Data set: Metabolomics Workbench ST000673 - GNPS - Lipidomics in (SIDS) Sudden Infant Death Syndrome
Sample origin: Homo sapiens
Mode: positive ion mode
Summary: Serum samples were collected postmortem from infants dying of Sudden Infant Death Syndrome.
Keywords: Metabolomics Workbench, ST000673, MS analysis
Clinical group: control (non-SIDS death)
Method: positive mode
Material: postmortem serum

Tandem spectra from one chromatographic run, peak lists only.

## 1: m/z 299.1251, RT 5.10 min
M/Z  Int.
88.1151  161
96.9533  323
130.9386  785
153.0230  71
187.0011  999
197.0976  201
198.1005  81
212.1289  157
236.9459  66
243.0667  342
257.1291  69
257.9716  69
271.1432  552
284.1087  363

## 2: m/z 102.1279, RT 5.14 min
M/Z  Int.
57.0775  11
58.0687  98
60.0483  500
60.0844  200
72.0824  13
74.0989  60
102.1296  999

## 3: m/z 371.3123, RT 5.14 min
M/Z  Int.
59.0629  999
88.1137  50
101.1095  56
129.0534  373
192.0951  115
354.2078  156
354.3381  156
354.3588  209

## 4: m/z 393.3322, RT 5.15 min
M/Z  Int.
121.0273  29
149.0237  227
150.0257  230
151.0274  117
167.0385  39
168.0346  55
169.0346  27
280.1576  14
281.1661  37
309.1975  13
351.2034  22
375.3453  14
376.1825  14
393.3340  999

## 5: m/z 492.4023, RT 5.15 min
M/Z  Int.
59.0635  98
60.0844  32
74.0978  35
101.1120  116
102.1288  654
251.0456  236
307.1083  73
363.1700  388
411.0980  53
419.2322  191
419.3517  37
457.2744  33
475.3009  496
492.3981  999

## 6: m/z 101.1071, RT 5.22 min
M/Z  Int.
55.0631  28
56.0597  64
59.0640  343
60.0447  15
60.0507  15
84.0908  105
101.1102  999

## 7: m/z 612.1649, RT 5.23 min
M/Z  Int.
207.0311  166
223.0615  293
266.9964  47
281.0497  992
297.0823  631
299.0598  127
355.0682  907
371.1006  56
373.0761  75
373.0924  24
459.0300  36
487.0639  28
595.1364  290
612.1580  999

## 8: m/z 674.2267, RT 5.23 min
M/Z  Int.
555.1625  25
555.1821  31
557.1716  77
614.1796  999
616.1765  874
674.2302  237

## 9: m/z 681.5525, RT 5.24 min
M/Z  Int.
59.0634  6
468.4729  24
474.4826  6
492.4910  8
498.4881  133
509.1889  5
621.3105  51
622.4786  267
681.5504  999

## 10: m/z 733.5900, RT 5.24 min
M/Z  Int.
184.0724  509
429.3745  111
616.1637  57
616.1859  64
638.1514  49
674.2311  64
675.5393  999
715.5380  25
715.5724  30

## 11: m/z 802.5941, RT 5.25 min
M/Z  Int.
184.0735  171
219.1717  42
220.1762  18
784.5839  628
785.5209  24
802.5878  999

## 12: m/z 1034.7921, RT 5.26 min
M/Z  Int.
184.0759  35
616.1931  28
638.4447  142
638.4630  89
643.2919  63
643.3356  266
644.2693  28
644.3059  44
644.3309  168
697.5214  999
698.5276  192
822.4833  32
1003.6389  35
1034.7867  800

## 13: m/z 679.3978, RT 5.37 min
M/Z  Int.
59.0628  75
184.0726  999
185.0759  195
618.1809  54
619.1823  183
621.3527  65

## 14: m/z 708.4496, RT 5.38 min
M/Z  Int.
88.1140  410
259.2021  35
494.4937  41
495.4804  107
501.4911  64
519.4949  69
524.5074  121
525.5015  629
593.5065  40
620.1694  32
621.3480  360
648.4884  212
649.4957  999
691.3447  37

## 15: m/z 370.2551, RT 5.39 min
M/Z  Int.
86.0991  18
88.1135  15
104.1095  24
118.9205  25
162.9470  217
184.0737  22
222.0174  46
262.2519  105
325.2837  57
335.3376  22
353.3308  49
355.2471  22
361.2528  147
370.2576  999

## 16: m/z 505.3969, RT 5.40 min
M/Z  Int.
59.0631  999
81.0723  42
115.0854  63
117.0391  88
432.3506  97
445.3690  147
470.3673  249
470.3979  101

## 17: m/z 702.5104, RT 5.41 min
M/Z  Int.
125.0003  35
184.0727  999
185.0758  255
684.5488  55

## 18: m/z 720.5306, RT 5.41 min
M/Z  Int.
184.0763  44
280.2717  20
313.1409  27
346.0240  18
391.2789  20
500.4836  44
518.4892  70
573.4487  20
621.3178  25
621.3420  23
680.4383  23
690.9896  71
703.4668  17
720.5305  999

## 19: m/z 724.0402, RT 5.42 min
M/Z  Int.
146.9809  31
518.4918  21
540.4741  512
541.4763  651
664.4685  598
665.4689  999
724.0364  139

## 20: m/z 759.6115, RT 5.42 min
M/Z  Int.
184.0721  332
185.0747  31
683.5375  24
699.5310  61
701.5557  999
727.4807  30

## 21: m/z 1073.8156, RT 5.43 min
M/Z  Int.
453.3754  34
540.4736  126
664.4698  109
697.5179  23
723.5381  999
724.5403  125
1013.6240  98
1073.8108  684

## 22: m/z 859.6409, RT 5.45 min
M/Z  Int.
413.2653  999
469.3633  158
799.5251  21
859.6388  457

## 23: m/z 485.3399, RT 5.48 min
M/Z  Int.
59.0629  296
173.0506  176
450.4302  121
450.4428  41
467.3515  999
467.4329  82

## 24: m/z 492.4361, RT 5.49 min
M/Z  Int.
100.1141  130
101.1119  219
102.1288  999
149.0220  106
167.0288  45
251.0440  145
279.1516  58
307.1113  288
363.1715  570
419.2415  399
429.3743  462
460.3786  56
475.2857  346
475.3060  394

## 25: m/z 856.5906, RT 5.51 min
M/Z  Int.
73.0778  37
184.0720  70
392.2854  34
540.4678  61
649.5243  47
699.5526  34
711.5392  28
723.5421  46
724.5278  34
796.5515  42
797.5109  56
798.5546  149
825.5083  67
856.5822  999

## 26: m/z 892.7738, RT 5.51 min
M/Z  Int.
165.0901  21
327.2891  36
328.2907  22
429.3724  33
613.5174  213
614.5215  349
615.5227  999
875.5495  239

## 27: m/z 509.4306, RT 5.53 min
M/Z  Int.
59.0622  220
59.0682  82
118.1235  127
165.0905  107
262.2430  54
413.2533  102
451.3725  319
492.2870  297
492.4506  185
509.4363  999

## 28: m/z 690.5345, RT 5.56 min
M/Z  Int.
125.0003  23
184.0739  999
185.0770  199
672.5517  36

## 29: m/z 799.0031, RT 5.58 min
M/Z  Int.
184.0731  999
391.2915  241
613.5151  508
614.5301  301
614.5624  75
739.4949  165

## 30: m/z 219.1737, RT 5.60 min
M/Z  Int.
54.9911  37
79.0601  24
98.9757  288
119.0848  34
121.0996  22
133.1057  43
158.9986  89
159.0344  68
161.0976  19
161.1302  44
170.1022  19
187.1100  41
203.1414  303
219.1741  999

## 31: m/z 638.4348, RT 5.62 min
M/Z  Int.
88.1135  230
223.0529  26
271.2052  28
279.1158  27
335.1736  46
453.1226  59
509.1853  211
565.2478  170
621.3095  999
638.4302  922

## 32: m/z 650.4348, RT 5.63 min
M/Z  Int.
99.0965  64
100.1128  999
184.0685  358
369.3555  247
391.2950  169
495.2629  301
563.4188  322
615.4950  159
632.2950  108
633.3521  197

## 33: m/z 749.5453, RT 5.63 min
M/Z  Int.
184.0731  14
566.4882  165
616.1724  28
690.4800  271
749.5534  999

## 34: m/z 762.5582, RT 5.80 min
M/Z  Int.
184.0733  257
577.5184  340
615.1824  30
621.4852  999

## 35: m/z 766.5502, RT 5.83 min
M/Z  Int.
184.0715  71
313.2738  21
577.5149  999
619.1788  29
625.5125  109
730.5352  42
749.5050  42
749.5321  39
749.5570  42
752.5260  51
766.5494  812

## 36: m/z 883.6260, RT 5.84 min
M/Z  Int.
100.1139  51
262.0559  9
603.5293  31
604.5386  126
605.5367  81
606.5445  183
725.5500  21
782.5615  12
823.5218  21
848.6045  16
852.4978  9
866.5687  84
866.6295  23
883.6198  999

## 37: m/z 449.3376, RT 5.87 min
M/Z  Int.
59.0628  849
290.1435  21
407.3346  21
407.3694  25
408.3311  198
449.3431  999

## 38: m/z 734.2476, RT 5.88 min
M/Z  Int.
184.0715  22
616.1736  999
674.2270  201
734.2536  72

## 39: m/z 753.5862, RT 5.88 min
M/Z  Int.
184.0722  304
185.0801  18
543.4847  32
570.4611  47
619.4619  23
667.4842  26
694.4506  51
703.5715  72
704.5735  53
725.5569  85
726.5510  67
743.4496  17
744.4705  15
753.5835  999

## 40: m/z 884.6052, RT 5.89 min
M/Z  Int.
184.0700  93
304.0232  93
703.5825  196
721.4211  137
722.5392  82
725.5554  82
726.5768  76
743.4464  97
802.5392  163
808.5789  87
824.5200  400
824.5443  127
826.5952  73
884.6001  999

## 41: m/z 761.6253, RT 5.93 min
M/Z  Int.
184.0730  249
703.5728  999
761.6218  187

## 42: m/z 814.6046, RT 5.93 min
M/Z  Int.
184.0723  138
341.3044  29
342.3092  41
343.3124  23
627.5285  85
628.5363  110
629.5388  686
631.4721  25
756.5511  999
814.6115  142

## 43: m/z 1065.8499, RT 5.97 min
M/Z  Int.
184.0720  152
542.4859  56
666.4822  125
703.5688  999
704.5792  121
725.5536  693
726.5524  71
1065.8381  463

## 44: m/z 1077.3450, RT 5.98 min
M/Z  Int.
542.4855  70
543.4913  35
666.4792  190
667.4832  100
725.5551  999
726.5579  578
727.5635  43
1077.3378  799

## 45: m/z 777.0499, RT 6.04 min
M/Z  Int.
124.9997  28
184.0733  999
185.0777  55
627.5354  25
635.4923  21
636.5143  40
645.4806  27
666.4780  43
725.5540  225
726.5573  23
756.5607  20
769.4724  34
777.0469  146

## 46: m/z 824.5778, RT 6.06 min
M/Z  Int.
104.1086  12
184.0729  111
524.3155  42
542.3231  610
726.5629  29
764.5604  20
765.4819  16
806.5558  13
824.5742  999

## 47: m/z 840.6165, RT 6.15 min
M/Z  Int.
184.0734  110
655.5571  60
782.5670  999
840.6135  290

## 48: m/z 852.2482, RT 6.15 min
M/Z  Int.
184.0728  76
281.0473  65
355.0693  152
356.0701  70
357.0655  170
371.0994  135
372.1023  62
373.1002  123
429.0929  50
445.1216  57
447.1159  55
794.5637  404
817.2180  150
852.2473  999

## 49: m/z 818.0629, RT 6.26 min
M/Z  Int.
184.0725  371
645.4848  207
646.4847  132
769.4733  210
770.4774  173
771.4811  39
804.5384  39
806.5631  991
807.5663  999
808.5756  168
809.5910  41
810.5728  47
811.5955  50
818.0549  267

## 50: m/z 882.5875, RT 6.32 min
M/Z  Int.
184.0727  201
605.5440  62
782.5645  999
783.5681  486
784.5765  40
882.5919  206

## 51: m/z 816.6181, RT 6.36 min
M/Z  Int.
184.0737  157
631.5602  25
758.5679  999
782.5701  21
816.6115  282

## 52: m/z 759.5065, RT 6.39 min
M/Z  Int.
86.0985  45
125.0002  104
184.0727  999
184.8557  25
184.9627  53
185.0751  395
496.3382  30
497.3412  40
576.5040  23
757.1404  147

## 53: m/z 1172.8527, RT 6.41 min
M/Z  Int.
184.0745  175
721.4736  110
758.5695  929
759.5500  136
759.5752  196
780.5519  999
781.5572  361
782.5621  757
783.5620  213
804.5409  687
805.5500  355
806.5640  219
808.5850  173
830.5678  232

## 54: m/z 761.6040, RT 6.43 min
M/Z  Int.
125.0005  30
184.0737  999
185.0768  484
186.0783  367
187.0810  50
759.1432  40

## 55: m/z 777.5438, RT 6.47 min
M/Z  Int.
184.0729  36
478.3314  66
502.3282  73
503.3142  10
521.2954  11
575.4981  40
635.5275  17
636.5458  114
649.4235  34
664.2629  11
690.5463  9
737.4412  13
758.5781  27
777.5444  999

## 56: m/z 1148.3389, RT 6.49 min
M/Z  Int.
184.0731  117
597.4901  26
721.4791  84
732.5604  24
746.5557  40
758.5696  831
759.5396  24
759.5789  94
780.5497  999
781.5352  27
781.5588  34
781.5814  30
806.5743  20
1148.3351  466

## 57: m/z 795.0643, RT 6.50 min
M/Z  Int.
184.0743  999
758.5692  782
759.5708  744
772.4935  205
780.5510  818
781.5596  785
782.5650  403
783.5624  167
783.5920  192
784.5815  898
785.5855  849
786.5920  664
787.5937  229
795.0644  550

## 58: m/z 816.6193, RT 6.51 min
M/Z  Int.
184.0735  160
631.5634  56
675.5323  58
758.5665  999
808.5811  36

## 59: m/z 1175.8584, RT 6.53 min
M/Z  Int.
184.0732  142
758.5665  466
759.5699  274
781.5588  67
782.5652  212
783.5696  125
784.5823  999
785.5832  445
786.5885  47
806.5580  100
807.5710  88
808.5795  441
809.5867  301
1175.8461  215

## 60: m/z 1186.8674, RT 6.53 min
M/Z  Int.
184.0729  203
758.5647  960
759.5697  140
780.5490  428
781.5500  314
782.5660  210
784.5792  733
785.5865  322
806.5685  999
807.5641  527
808.5857  567
809.5810  299
830.5676  419
831.5653  326

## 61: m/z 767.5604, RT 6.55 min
M/Z  Int.
184.0734  79
339.2906  46
340.2925  43
625.5181  70
626.5224  999
758.5681  154
759.5711  133

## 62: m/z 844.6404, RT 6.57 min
M/Z  Int.
184.0731  110
185.0760  26
785.5867  146
786.5895  999
844.6395  404

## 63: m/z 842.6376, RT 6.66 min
M/Z  Int.
184.0730  114
784.5817  999
842.6318  207

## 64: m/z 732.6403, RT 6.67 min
M/Z  Int.
125.0000  47
184.0728  999
185.0760  342
714.5964  94
730.2602  35

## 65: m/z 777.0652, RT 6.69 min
M/Z  Int.
184.0726  83
307.2963  43
385.2713  131
386.2768  318
387.2778  224
388.2866  79
390.2761  93
391.2751  67
391.2852  94
392.2856  94
635.5307  250
636.5397  373
718.5722  79
777.0688  999

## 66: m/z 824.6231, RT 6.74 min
M/Z  Int.
184.0727  239
185.0747  25
766.5723  999

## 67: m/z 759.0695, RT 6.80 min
M/Z  Int.
124.9993  28
184.0727  999
185.0759  127
734.5631  30
735.5655  24
756.5496  31
757.5496  35

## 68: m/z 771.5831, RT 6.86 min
M/Z  Int.
184.0738  480
185.0762  63
186.0767  25
577.5177  38
599.5002  98
630.5402  22
723.4905  148
760.5850  999
761.5899  152
762.5889  22
763.5920  21

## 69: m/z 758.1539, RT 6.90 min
M/Z  Int.
125.0000  23
184.0730  999
185.0760  34
755.6032  26

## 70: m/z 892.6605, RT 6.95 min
M/Z  Int.
184.0724  128
526.3239  47
608.3129  44
627.5260  38
707.6006  50
761.5953  81
810.5889  23
832.5666  74
834.6008  999
892.6530  105

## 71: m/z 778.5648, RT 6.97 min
M/Z  Int.
184.0736  56
388.2938  27
389.2975  19
637.5525  817
778.5698  999

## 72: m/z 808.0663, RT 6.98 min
M/Z  Int.
184.0727  553
185.0753  51
625.5109  85
749.5071  93
786.5972  683
787.5990  999
788.6019  500

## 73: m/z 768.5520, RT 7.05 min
M/Z  Int.
184.0737  80
341.3054  106
627.5332  999
768.5606  786

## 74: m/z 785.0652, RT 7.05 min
M/Z  Int.
125.0007  31
184.0734  999
185.0776  66
760.5848  75
761.5916  66
782.5625  78
785.0648  82

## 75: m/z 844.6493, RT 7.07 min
M/Z  Int.
184.0736  124
786.5984  999
844.6456  245

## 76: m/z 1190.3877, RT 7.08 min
M/Z  Int.
184.0728  61
625.5118  42
749.5037  73
786.5963  739
787.5989  63
808.5775  999
809.5844  96
1190.3794  321

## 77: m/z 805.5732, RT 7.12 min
M/Z  Int.
184.0729  64
502.3297  72
506.3579  60
603.5382  30
663.4346  47
663.9477  12
664.5846  21
718.5719  79
746.4476  13
746.5286  23
765.4658  19
786.6024  44
787.6141  20
805.5690  999

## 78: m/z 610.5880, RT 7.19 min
M/Z  Int.
59.0641  130
264.2666  35
283.2651  38
313.2641  38
314.2748  72
315.2819  46
335.2611  37
336.2585  64
337.2672  72
339.2763  33
369.3485  51
575.4895  291
593.5034  154
610.5875  999

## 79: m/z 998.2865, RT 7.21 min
M/Z  Int.
221.0857  21
267.0029  31
281.0516  97
341.0197  79
355.0715  225
371.1015  256
415.0387  24
429.0864  159
445.1239  110
503.1048  105
809.5756  25
963.2209  33
963.2528  93
998.2833  999

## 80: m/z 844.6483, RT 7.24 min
M/Z  Int.
184.0726  173
682.6312  21
786.5964  999

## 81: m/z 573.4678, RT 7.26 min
M/Z  Int.
59.0636  217
299.2169  13
299.2292  26
384.3282  60
439.3761  32
468.3996  66
468.4206  50
573.4652  999

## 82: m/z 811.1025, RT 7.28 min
M/Z  Int.
125.0008  29
184.0734  999
185.0767  73
786.5964  34
787.6052  35
808.5802  38
809.5840  42
811.0993  23

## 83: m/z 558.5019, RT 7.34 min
M/Z  Int.
257.2124  71
285.2440  469
313.2744  460
341.3027  89
341.3204  21
523.4720  999
541.4848  55

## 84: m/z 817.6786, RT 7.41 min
M/Z  Int.
184.0728  436
185.0756  21
186.0759  21
634.5267  31
758.5123  148
758.5900  26
759.6345  999
799.6580  22

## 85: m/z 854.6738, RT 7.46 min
M/Z  Int.
184.0727  116
796.6196  999
854.6721  173

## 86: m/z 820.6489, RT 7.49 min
M/Z  Int.
184.0728  230
762.5984  999

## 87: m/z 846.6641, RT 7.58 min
M/Z  Int.
184.0729  117
788.6139  999
846.6582  298

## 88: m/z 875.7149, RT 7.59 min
M/Z  Int.
184.0729  104
788.6140  999

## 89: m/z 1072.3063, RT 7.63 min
M/Z  Int.
281.0512  30
297.0785  23
341.0170  63
355.0682  186
371.0963  137
429.0854  125
445.1190  103
503.1016  41
503.1205  20
577.1277  22
810.5688  23
834.6367  16
1037.2607  122
1072.3036  999

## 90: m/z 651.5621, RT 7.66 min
M/Z  Int.
59.0643  125
264.2497  28
305.2503  31
355.2805  45
356.2710  33
383.3336  148
397.3400  26
550.5603  41
574.4882  42
601.5175  43
633.5771  33
634.5187  39
634.5787  88
651.5609  999

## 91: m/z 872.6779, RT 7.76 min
M/Z  Int.
184.0726  120
814.6293  999
